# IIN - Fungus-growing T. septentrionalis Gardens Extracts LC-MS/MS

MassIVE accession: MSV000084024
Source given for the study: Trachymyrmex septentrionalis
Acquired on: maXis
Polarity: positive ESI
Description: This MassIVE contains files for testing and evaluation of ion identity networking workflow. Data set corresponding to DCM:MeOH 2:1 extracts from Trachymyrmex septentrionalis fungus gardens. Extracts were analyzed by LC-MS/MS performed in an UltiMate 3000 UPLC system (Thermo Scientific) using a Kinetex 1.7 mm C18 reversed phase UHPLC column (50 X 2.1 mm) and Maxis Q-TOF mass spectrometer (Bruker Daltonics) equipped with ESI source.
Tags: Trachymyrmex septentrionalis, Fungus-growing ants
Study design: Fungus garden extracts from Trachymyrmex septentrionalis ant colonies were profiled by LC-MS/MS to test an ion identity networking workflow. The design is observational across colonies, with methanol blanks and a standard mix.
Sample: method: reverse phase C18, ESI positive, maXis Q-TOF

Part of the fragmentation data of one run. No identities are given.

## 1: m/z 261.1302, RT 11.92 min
       m/z       Int.
---------------------
   129.993        124
   153.110        177
   192.876        116
   212.858         47
   231.121        130
   232.862         95
   261.133       1000

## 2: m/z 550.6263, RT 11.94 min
       m/z       Int.
---------------------
   150.934         94
   156.983         98
   162.057        132
   174.048        171
   178.998        151
   200.948        136
   211.009        118
   212.997        167
   213.016        114
   263.065        116
   267.126        134
   276.933        138
   278.946        132
   345.956        118
   347.023        120
   415.269        118
   442.969        112
   468.980         94
   490.983         73
   512.977        112
   547.352        110
   547.406        128
   548.989        100
   550.633       1000

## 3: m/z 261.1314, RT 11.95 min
       m/z       Int.
---------------------
   115.960        166
   161.098         90
   193.095         95
   206.092        110
   208.876         49
   261.128       1000

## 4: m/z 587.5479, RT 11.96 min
       m/z       Int.
---------------------
   117.960         75
   142.943        106
   170.968        102
   175.033         67
   200.954         68
   231.084         68
   249.917         56
   283.301         45
   326.948         47
   360.324         78
   368.774         74
   418.986         76
   420.321         96
   450.288         57
   453.220         55
   461.157         32
   557.972         48
   569.028         50
   584.530         66
   587.550       1000

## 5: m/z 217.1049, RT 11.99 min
       m/z       Int.
---------------------
    98.959        144
   136.104        202
   160.090         55
   185.077        158
   189.138        126
   191.137         80
   217.105       1000

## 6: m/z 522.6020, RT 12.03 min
       m/z       Int.
---------------------
   133.961        477
   156.989        444
   175.037        291
   184.885        504
   226.954        358
   240.999        318
   247.928        384
   269.869        285
   298.343        431
   316.977        377
   317.016        411
   331.214        384
   371.268        556
   387.161        643
   434.974       1000
   440.956        484
   453.158        351
   454.965        338
   456.964        437
   457.237        338
   457.943        556
   481.041        397
   481.180        364
   520.483        497

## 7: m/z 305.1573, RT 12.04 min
       m/z       Int.
---------------------
   170.960       1000
   237.904        425

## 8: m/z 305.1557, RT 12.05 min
       m/z       Int.
---------------------
   139.082         55
   215.896         58
   244.123         53
   303.142        117
   305.155       1000

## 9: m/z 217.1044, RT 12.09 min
       m/z       Int.
---------------------
   114.087        122
   132.052         84
   133.079         67
   147.039         87
   159.064         95
   177.071         84
   184.081        100
   202.130        102
   217.104       1000

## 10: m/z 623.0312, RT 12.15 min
       m/z       Int.
---------------------
   184.884         75
   228.915         91
   229.921         80
   230.969         72
   285.045         80
   291.936         85
   309.010         89
   310.300         83
   326.766         75
   347.038         75
   350.949         86
   351.979        116
   353.962        105
   393.972        130
   413.970        142
   415.972        169
   416.002         87
   455.995        201
   475.989        174
   477.006         73
   478.002        230
   495.217         80
   539.923         84
   540.005       1000
   540.999        113
   558.019        216
   620.372         80
   623.029        959

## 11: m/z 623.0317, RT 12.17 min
       m/z       Int.
---------------------
   171.956         71
   289.918         56
   290.939         74
   331.961         74
   336.948         89
   341.088         74
   349.958         74
   351.970         69
   358.931         69
   373.971        138
   393.969        149
   395.977         68
   413.965         68
   415.979         88
   447.393         56
   455.992        253
   457.985         57
   475.989        294
   477.992        415
   479.010         65
   498.142         69
   520.766         61
   540.002        694
   541.000        123
   542.004         73
   558.017        270
   602.030         58
   623.033       1000

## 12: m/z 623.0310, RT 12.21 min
       m/z       Int.
---------------------
   125.994         59
   216.922        122
   226.952        265
   243.949         59
   269.996         73
   290.931         50
   291.947         78
   331.956         84
   353.950         54
   393.979        182
   402.845         50
   403.821         55
   413.962         66
   413.992         81
   414.964         54
   415.975         53
   421.888         53
   455.988         74
   457.982         57
   459.004         55
   475.994        152
   477.989        191
   540.008        676
   541.008         77
   558.024        138
   619.448         50
   621.011         52
   623.032       1000

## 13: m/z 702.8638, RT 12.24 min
       m/z       Int.
---------------------
   157.010         22
   158.964        153
   200.953         21
   226.951       1000
   294.867         24
   294.933         38
   362.924        153
   364.939         21
   430.914        100
   554.830         20

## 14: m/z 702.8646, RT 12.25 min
       m/z       Int.
---------------------
   158.963        329
   174.963         32
   219.003         21
   226.951       1000
   228.963         22
   258.954         26
   292.063         45
   294.936        118
   294.963         34
   296.988         27
   301.141         22
   336.116         27
   362.924        109
   364.915         22
   366.993         24
   389.928         25
   407.888         23
   430.906        134
   432.916         28
   483.824         23
   489.858         27
   498.953         25
   505.849         25
   586.134         27
   645.071         39
   681.707         37
   700.071         21

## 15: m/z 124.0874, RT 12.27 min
       m/z       Int.
---------------------
    95.067        105
   107.063        308
   108.066        119
   110.087        116
   122.097        263
   124.089       1000

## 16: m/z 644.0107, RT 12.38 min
       m/z       Int.
---------------------
   115.963        141
   132.909        145
   149.944        103
   167.009         75
   219.080        106
   232.905         93
   238.882         83
   248.856        101
   250.865         68
   287.856         76
   289.015        100
   291.876        110
   307.835        161
   355.024        121
   359.982        111
   432.748         90
   441.112         80
   452.819         71
   455.944         88
   476.977        133
   514.952         68
   535.761         80
   558.021         96
   611.632        110
   622.675         83
   638.571        179
   642.116        120
   644.011       1000

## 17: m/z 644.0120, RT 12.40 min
       m/z       Int.
---------------------
   117.963        141
   117.983        169
   126.967        140
   150.941         87
   154.896        143
   159.114         91
   177.112        124
   214.851        106
   233.929        166
   238.838         91
   238.954         85
   244.879        133
   256.268        106
   258.827        107
   263.896        103
   266.866         81
   288.915        133
   305.822        105
   308.823         82
   333.899         99
   335.816        115
   343.775        127
   401.743         97
   431.107        141
   434.997        105
   452.699        121
   509.680        102
   644.006       1000

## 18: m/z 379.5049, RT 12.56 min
       m/z       Int.
---------------------
   113.962        188
   115.957       1000
   143.995        138
   151.981        148
   168.007        151
   190.877        134
   204.892        357
   207.053        149
   210.990        126
   214.925        228
   228.967        146
   230.915        137
   240.903        252
   249.915        146
   273.944        143
   280.976        211
   282.963        137
   289.949        128
   308.994        131
   313.200        182
   331.219        128
   333.225        129
   335.166        160
   337.893        163
   339.214        151
   350.002        138
   355.182        206
   356.974        154

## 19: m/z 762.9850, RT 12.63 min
       m/z       Int.
---------------------
   141.101        130
   230.898        107
   322.875        105
   395.827        102
   417.903        105
   425.884        132
   500.884        146
   539.959        215
   540.015        345
   563.657        120
   567.926        139
   582.061        107
   602.034        474
   602.081        120
   605.204        133
   622.031        152
   677.971       1000
   678.031        117
   678.970        506
   679.929        123
   682.870        103
   695.975        501
   705.973        193
   721.955        456
   722.947        142
   729.015        122
   739.965        315
   756.658        106

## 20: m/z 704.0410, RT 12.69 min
       m/z       Int.
---------------------
   110.963        142
   214.922        123
   230.888        138
   232.935        129
   234.066        117
   244.853        113
   250.942        169
   318.893        101
   334.843         82
   381.942         88
   415.267         82
   427.025        172
   477.989        139
   493.205        119
   498.807         91
   522.796         82
   565.061        101
   574.359         82
   580.867         95
   602.051        109
   626.158         97
   644.016       1000
   645.013        174
   646.012        155
   659.968         84
   679.977        117
   693.990         86
   697.975         88

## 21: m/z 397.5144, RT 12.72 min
       m/z       Int.
---------------------
   113.963        159
   115.959       1000
   116.973         81
   133.969        577
   159.970         85
   193.120         85
   210.885         82
   247.936        184
   258.927         91
   259.787         90
   266.915         93
   277.970         77
   287.972        116
   295.976         96
   296.083        103
   297.985         91
   298.974        137
   305.987        111
   316.986         79
   317.979         90
   321.345         85
   326.984         88
   327.963         80
   339.836         87
   343.957        119
   348.003         86
   371.924        151
   375.966        111

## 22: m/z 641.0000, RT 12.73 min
       m/z       Int.
---------------------
   175.029        260
   198.999        218
   233.155        183
   303.908        244
   323.109        309
   346.943        153
   356.963        210
   405.778        134
   413.103        202
   426.830        321
   426.918        382
   434.739        260
   443.841        168
   450.540        237
   463.823        340
   476.194        195
   486.844        160
   495.872        271
   508.485        305
   534.776        210
   538.751        225
   572.667        233
   583.012        298
   599.987        164
   602.007       1000
   602.052        332
   622.025        286

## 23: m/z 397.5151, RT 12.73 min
       m/z       Int.
---------------------
   115.958       1000
   131.976        259
   133.973        561
   148.983         98
   151.987        103
   204.888        117
   222.930        114
   247.876         94
   256.884        171
   286.967        101
   289.950        114
   291.936        113
   295.975        224
   296.811        114
   297.976        125
   306.982         96
   308.976        172
   309.931        115
   314.858        129
   315.990        135
   316.971        112
   317.979        117
   327.983        116
   328.984        151
   329.988         98
   338.983        113
   355.957         96
   375.958        122

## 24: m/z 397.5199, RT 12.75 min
       m/z       Int.
---------------------
   115.960       1000
   131.978        389
   133.967        391
   149.058        141
   151.982        307
   152.973        171
   168.981        169
   175.980        190
   204.862        158
   221.865        173
   269.941        179
   270.971        158
   286.966        220
   293.807        164
   298.873        145
   298.966        179
   313.928        149
   316.987        451
   317.839        149
   317.981        251
   318.976        194
   329.954        158
   331.209        179
   333.847        155
   336.985        216
   337.982        175
   367.009        145
   393.987        222

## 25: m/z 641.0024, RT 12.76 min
       m/z       Int.
---------------------
   162.007        297
   282.880        252
   287.930        232
   393.982        223
   409.285        168
   413.871        223
   416.771        219
   418.813        226
   429.729        171
   431.108        190
   443.128        126
   452.806        274
   453.266        255
   457.802        252
   472.036        274
   491.329        223
   533.754        258
   541.011         94
   541.661        210
   546.956        394
   564.723        135
   567.078        197
   591.365        216
   601.940        177
   602.028       1000
   638.232        139

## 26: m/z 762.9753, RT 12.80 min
       m/z       Int.
---------------------
   122.963        195
   140.069        145
   186.895        139
   455.992        174
   478.402        157
   484.907        141
   499.995        125
   518.019        161
   519.985        143
   566.814        137
   581.679        128
   598.837        210
   602.012        389
   602.054        230
   603.011        127
   609.929        136
   613.797        264
   658.997        136
   659.878        157
   677.954       1000
   694.011        193
   695.976        584
   697.967        166
   718.999        141
   719.938        159
   721.955        273
   723.962        137
   739.960        284

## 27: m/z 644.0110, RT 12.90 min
       m/z       Int.
---------------------
   163.001        116
   175.029        150
   191.956         90
   266.877        145
   271.915        113
   284.960         87
   320.867        107
   340.775         70
   372.786        116
   374.744         86
   380.769        105
   381.796        151
   432.851        163
   441.935        124
   446.828         98
   461.191         90
   466.087         73
   468.833        107
   515.932         82
   522.010        102
   538.993        113
   543.732        119
   554.792        127
   557.068         89
   595.162        116
   602.022        124
   603.022         75
   644.020       1000

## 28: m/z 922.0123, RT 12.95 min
       m/z       Int.
---------------------
   152.149        116
   185.912         97
   289.960        123
   301.132        110
   484.147        115
   484.862        102
   539.992         90
   576.206        161
   578.723        121
   622.043        123
   629.594        131
   640.021        100
   640.644         53
   652.942         84
   691.914        108
   692.028         82
   695.945         61
   711.959         57
   731.731        103
   731.928         66
   747.958         71
   757.199        149
   763.119         74
   797.821         58
   799.519        150
   804.636         60
   850.657         86
   922.008       1000

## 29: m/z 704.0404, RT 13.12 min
       m/z       Int.
---------------------
   174.889         69
   301.206         89
   308.945        103
   358.072         69
   456.858        139
   519.813         95
   538.713         78
   603.134        129
   614.863        110
   622.031         51
   644.012       1000
   646.016         55
   655.994        109
   659.962        147
   685.811        132
   685.967        149

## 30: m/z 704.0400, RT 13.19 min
       m/z       Int.
---------------------
   319.020         82
   322.813         81
   363.747         63
   380.767        112
   410.762        145
   459.880         69
   493.780         69
   540.660         88
   550.876         92
   561.077         88
   567.660         79
   574.782         64
   579.978        116
   601.989        107
   602.045        294
   622.024        167
   643.935         46
   644.009       1000
   645.017        197
   663.077         60

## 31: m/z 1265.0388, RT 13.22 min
       m/z       Int.
---------------------
   449.856         36
   554.942         92
   573.674         37
   644.009       1000
   644.142        119
   645.004        152
   647.023         37
   659.901         57
   662.789         37
   844.691         29
   902.943         63
   906.818         52
   908.259         41
   989.927         46
  1008.439         65
  1013.097         44

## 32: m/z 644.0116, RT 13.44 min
       m/z       Int.
---------------------
   132.978        116
   144.994        108
   229.997        107
   242.992         80
   264.116         54
   304.957         80
   315.985        105
   372.680        151
   382.951        188
   414.778         96
   435.991         75
   443.078         99
   451.873         84
   510.715        167
   597.267         96
   635.187         61
   644.009       1000

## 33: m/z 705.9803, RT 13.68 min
       m/z       Int.
---------------------
   130.156        103
   193.134        159
   304.017         84
   341.893         93
   372.818         96
   380.005         84
   388.960        122
   392.294         74
   402.915         99
   426.949        121
   431.054         97
   436.004         68
   517.984         51
   528.872         87
   560.923        104
   585.865         90
   588.689         68
   602.012        296
   608.791        107
   622.038        143
   626.765         85
   644.010       1000
   644.086         78
   644.960        116
   645.011        153
   657.973         74
   659.982         88
   705.981        262

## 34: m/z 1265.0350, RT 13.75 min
       m/z       Int.
---------------------
   206.818         81
   355.077        101
   508.685         74
   543.653         64
   597.561        106
   600.714         74
   616.457         51
   639.647         49
   643.348         54
   644.013       1000
   644.824         38
   645.004        236
   646.060         80
   646.486         98
   647.467         48
   779.475         72
   797.443         72
   821.576        143
  1003.342         75
  1153.369         75
  1157.947        130
  1169.773         72
  1170.665         52
  1171.177         78
  1205.224         48

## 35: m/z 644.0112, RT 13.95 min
       m/z       Int.
---------------------
   169.940         95
   190.971         74
   312.019        113
   353.786        124
   496.022         45
   496.986        120
   499.859         80
   501.135         67
   524.678         95
   542.021         61
   577.955        109
   602.007        209
   644.013       1000

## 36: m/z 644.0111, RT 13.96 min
       m/z       Int.
---------------------
   132.987        121
   169.020         83
   248.906        123
   353.935         78
   359.822         93
   372.870         83
   400.809         88
   455.873        126
   476.187        128
   517.995         98
   519.017         90
   547.820        105
   602.032        250
   603.024        135
   617.946         64
   639.974         62
   644.003       1000
